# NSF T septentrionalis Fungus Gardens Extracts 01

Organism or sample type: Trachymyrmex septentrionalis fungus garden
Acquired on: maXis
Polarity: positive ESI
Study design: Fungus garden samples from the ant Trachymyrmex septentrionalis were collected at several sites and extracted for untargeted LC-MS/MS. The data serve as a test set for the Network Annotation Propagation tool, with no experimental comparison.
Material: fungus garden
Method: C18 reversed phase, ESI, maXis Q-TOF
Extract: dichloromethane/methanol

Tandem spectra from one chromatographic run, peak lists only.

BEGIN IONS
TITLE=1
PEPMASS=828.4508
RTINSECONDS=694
221.0823 148
223.0664 60
227.0219 79
239.1003 80
281.0489 88
285.0097 63
299.0693 185
309.2847 54
355.0698 310
359.0374 66
373.0708 89
415.0384 97
429.0926 67
547.5232 78
600.4925 63
825.6708 67
826.4385 999
828.4581 946
END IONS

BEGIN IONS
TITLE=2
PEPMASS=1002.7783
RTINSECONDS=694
239.0931 37
281.0464 39
291.2686 39
299.0643 95
300.0612 84
307.2620 903
308.2712 146
309.2777 999
310.2809 174
355.0710 151
356.0694 85
359.0270 58
360.0281 61
371.1032 95
429.0813 75
431.0880 55
432.0814 37
1002.7869 145
END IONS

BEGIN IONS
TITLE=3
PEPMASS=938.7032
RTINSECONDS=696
273.1106 78
283.2604 84
307.2596 94
325.2992 66
326.3159 71
521.2473 73
534.2455 84
599.5004 104
617.2200 87
639.2861 111
644.2504 68
655.4952 82
664.2160 66
867.6884 75
934.6998 95
935.5361 140
936.7227 84
938.6989 999
END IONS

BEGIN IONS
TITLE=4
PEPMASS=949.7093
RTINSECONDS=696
526.3511 181
607.2530 196
609.2831 163
637.4924 218
669.1719 175
670.1643 186
759.4645 161
861.6127 436
862.6354 206
888.5311 160
931.7047 187
932.6951 461
945.7042 315
946.6753 163
946.7232 181
947.5566 166
947.7011 874
949.7159 999
END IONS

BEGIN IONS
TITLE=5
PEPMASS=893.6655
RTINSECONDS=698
278.1687 25
281.2433 44
283.2627 141
284.2635 71
307.2592 107
308.2645 79
317.3108 25
357.0007 23
380.8707 37
383.2571 27
594.2802 29
597.2819 28
610.2733 37
889.5976 60
890.5895 34
890.6318 44
891.6362 228
893.6616 999
END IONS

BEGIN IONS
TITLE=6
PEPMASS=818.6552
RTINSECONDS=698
244.0519 99
255.2337 483
281.2433 279
282.2456 164
283.2633 230
309.2726 402
311.2903 152
392.2801 106
453.3523 112
504.4178 134
550.4009 98
706.5224 133
814.4609 166
815.4422 381
816.3651 117
816.4425 378
816.6588 100
818.6500 999
END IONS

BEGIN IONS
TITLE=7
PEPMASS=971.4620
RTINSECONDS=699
425.2148 91
663.1328 92
675.1448 377
676.1587 117
677.1566 240
691.1484 119
693.1659 999
694.1606 427
695.1639 618
696.1660 239
697.1606 149
937.6030 93
966.7255 148
967.7343 161
968.7192 199
969.6658 131
969.7479 106
971.4641 553
END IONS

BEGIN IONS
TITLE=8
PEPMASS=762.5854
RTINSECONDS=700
184.0695 304
201.1693 120
289.2189 107
380.2186 132
392.2692 120
492.3354 95
494.3506 157
508.3597 97
519.4257 113
565.2408 126
650.4484 175
678.6083 108
706.6214 186
759.5090 110
759.5825 225
759.6455 98
760.6075 177
762.5836 999
END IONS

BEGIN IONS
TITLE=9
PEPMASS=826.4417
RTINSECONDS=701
202.1246 30
217.1253 41
234.2231 38
283.0793 31
321.1302 31
341.1353 30
343.2102 39
403.2883 32
460.2956 41
551.5082 48
571.5732 44
605.5187 31
792.5971 31
823.6155 161
824.5031 41
824.6212 78
824.6592 77
826.4379 999
END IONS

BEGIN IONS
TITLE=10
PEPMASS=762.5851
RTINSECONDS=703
307.2578 128
366.2037 122
367.2361 115
396.3658 95
415.3322 97
421.2719 100
476.3394 107
521.3447 98
592.4151 100
593.4384 97
606.4810 164
607.4796 159
650.4558 362
651.4664 122
706.6147 130
759.5503 126
760.6060 248
762.5783 999
END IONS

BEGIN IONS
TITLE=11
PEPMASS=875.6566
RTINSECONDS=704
307.2646 53
308.2740 50
310.2790 51
553.2802 58
572.3907 31
593.2661 53
594.3088 36
596.2634 48
597.2617 113
615.4512 34
688.4648 33
832.6240 43
871.5566 95
872.5787 63
873.5547 69
873.6264 75
873.6876 36
875.6576 999
END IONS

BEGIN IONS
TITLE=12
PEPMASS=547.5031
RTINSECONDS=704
237.0841 181
253.9766 96
262.1288 189
262.1607 91
302.2891 204
339.3023 102
362.2986 159
364.2933 117
364.3323 81
377.1948 83
431.3421 133
431.4341 81
439.1896 105
521.3821 150
528.4185 250
530.4843 78
545.5015 96
547.5042 999
END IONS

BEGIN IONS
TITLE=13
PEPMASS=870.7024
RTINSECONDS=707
307.2621 880
308.2653 185
309.2786 999
310.2825 199
591.2529 49
592.2639 40
END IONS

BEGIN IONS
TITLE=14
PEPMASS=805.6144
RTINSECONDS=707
221.1111 34
262.0568 38
282.2435 45
283.2694 35
307.2602 64
338.2334 39
539.3293 37
677.5844 34
683.4208 240
684.4237 55
685.4305 54
709.4431 33
720.5295 34
788.4910 80
803.4375 59
803.6054 44
804.0312 43
805.6138 999
END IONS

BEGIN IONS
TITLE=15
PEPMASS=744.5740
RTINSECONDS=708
282.2909 62
335.2167 79
360.1201 55
393.1988 54
468.2168 61
578.7743 68
676.5854 999
677.5865 437
678.5797 203
686.4314 88
686.5017 56
691.4335 84
699.4774 75
740.4031 53
741.4054 92
742.0308 54
742.4434 167
742.4855 80
END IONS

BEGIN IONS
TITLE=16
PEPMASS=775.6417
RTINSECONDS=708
195.1337 80
239.1029 91
290.0645 93
297.0766 77
422.3393 99
477.3726 97
497.2281 86
498.3718 104
599.5002 80
604.4649 92
674.9518 79
750.0024 106
760.5993 386
761.6025 108
771.6411 73
772.5610 96
773.6190 188
775.6400 999
END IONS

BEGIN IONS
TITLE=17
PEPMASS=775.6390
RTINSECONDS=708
245.2254 72
247.2010 90
281.2383 103
356.0696 82
478.3696 66
498.3820 97
503.5008 78
629.4860 76
662.4962 67
693.9748 74
706.5989 102
707.4125 84
760.6085 147
761.5986 79
771.4927 70
773.5755 153
773.6386 91
775.6443 999
END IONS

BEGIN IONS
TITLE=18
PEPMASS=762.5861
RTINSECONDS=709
184.0753 107
208.1059 90
288.1238 77
408.2242 119
426.2083 79
428.2645 112
433.3409 94
447.2793 105
479.3562 140
538.3400 78
543.3568 86
604.5056 96
650.4616 291
734.5725 83
759.5925 225
760.5496 107
760.6054 129
762.5884 999
END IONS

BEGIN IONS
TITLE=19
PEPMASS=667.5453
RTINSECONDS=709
220.1862 74
233.0805 80
258.2334 105
271.1218 138
276.0712 75
285.0079 75
327.2256 120
350.7357 104
392.2225 95
441.3331 75
443.3177 127
517.4704 84
519.3721 92
589.3717 98
633.4702 84
663.5484 104
664.5734 90
667.5508 999
END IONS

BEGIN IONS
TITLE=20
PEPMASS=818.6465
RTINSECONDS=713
232.1719 125
294.2092 187
448.3002 122
501.3922 142
517.4064 214
706.4890 161
707.5336 131
748.6212 220
750.6566 522
751.6558 269
761.5918 135
775.5015 127
814.4264 169
814.4774 131
815.4423 676
815.6085 142
816.4490 999
818.6495 562
END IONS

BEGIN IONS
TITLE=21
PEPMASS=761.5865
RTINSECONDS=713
184.0720 80
186.1013 22
283.2707 22
340.2495 26
403.3625 24
538.3396 41
539.3571 28
599.5123 25
636.5082 24
650.4658 91
651.4520 26
652.4862 22
741.5959 29
743.6255 23
745.5587 23
758.5922 34
759.5923 90
761.5924 999
END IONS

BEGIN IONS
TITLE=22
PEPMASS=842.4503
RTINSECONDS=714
250.2463 111
260.2386 76
265.1555 72
279.2370 86
280.2450 77
283.2561 114
306.2077 73
360.1763 77
388.2422 82
503.2455 100
584.3636 85
664.5994 89
684.4253 78
825.3580 84
839.6222 372
840.4574 416
840.6007 516
842.4416 999
END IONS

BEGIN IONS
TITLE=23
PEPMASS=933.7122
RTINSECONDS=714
595.1653 50
637.4077 43
637.4849 66
653.4673 59
654.1783 137
655.1807 61
657.1759 95
658.1730 40
804.6138 46
807.6019 54
845.6295 124
846.6204 47
847.6243 43
885.6494 70
929.6876 137
930.6957 100
931.6972 185
933.7112 999
END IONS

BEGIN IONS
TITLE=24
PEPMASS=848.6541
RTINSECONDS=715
203.1292 37
210.0106 47
278.1369 40
299.0649 55
456.3484 39
568.2594 50
616.5157 37
685.4254 43
720.6044 47
808.0279 93
808.9969 66
818.5427 36
844.4459 73
845.4541 107
845.5643 68
845.6104 114
846.5186 57
848.6573 999
END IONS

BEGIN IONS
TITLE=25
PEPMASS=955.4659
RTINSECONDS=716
600.1414 96
601.1520 503
602.1617 246
603.1536 210
604.1485 252
605.1469 139
645.1481 216
646.1425 102
647.1443 184
648.1429 100
677.1681 999
678.1705 519
679.1691 470
680.1700 190
681.1657 170
951.7254 114
952.7277 167
955.4727 422
END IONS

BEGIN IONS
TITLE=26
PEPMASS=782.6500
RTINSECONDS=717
184.0679 60
195.0051 41
291.2532 46
307.2644 553
308.2660 181
309.2778 999
310.2792 95
310.3181 41
311.2791 77
315.1672 40
498.3666 39
720.6034 64
721.6044 40
760.6049 67
761.6169 85
762.6119 100
779.6161 56
780.5901 65
END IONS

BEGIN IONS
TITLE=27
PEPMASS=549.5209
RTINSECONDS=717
243.1322 43
263.1251 179
267.1899 54
337.2719 140
436.1884 118
438.2898 91
455.4707 114
469.2625 86
473.4788 58
479.2315 115
505.4420 76
528.4202 97
529.4352 196
540.4081 94
546.4136 206
546.4811 115
547.4273 188
549.5195 999
END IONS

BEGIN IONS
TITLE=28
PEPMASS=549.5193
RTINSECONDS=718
187.1449 85
198.1418 106
223.2033 147
259.1270 87
332.1210 90
354.0733 95
380.4197 83
439.0181 90
461.4317 99
469.2032 91
484.9861 87
507.3925 108
529.4142 150
546.3901 156
546.4244 138
546.4916 245
547.3394 99
549.5152 999
END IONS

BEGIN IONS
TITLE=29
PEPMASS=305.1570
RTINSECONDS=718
232.1248 123
247.1546 88
279.9742 77
305.1560 999
END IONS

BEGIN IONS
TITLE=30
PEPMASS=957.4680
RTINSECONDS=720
601.1544 605
602.1520 265
603.1476 376
605.1658 246
607.1276 183
645.1499 167
647.1312 186
649.1328 134
677.1724 999
678.1685 434
679.1683 634
680.1696 411
681.1689 597
682.1694 279
955.4844 319
955.5660 182
955.7202 202
957.4805 195
END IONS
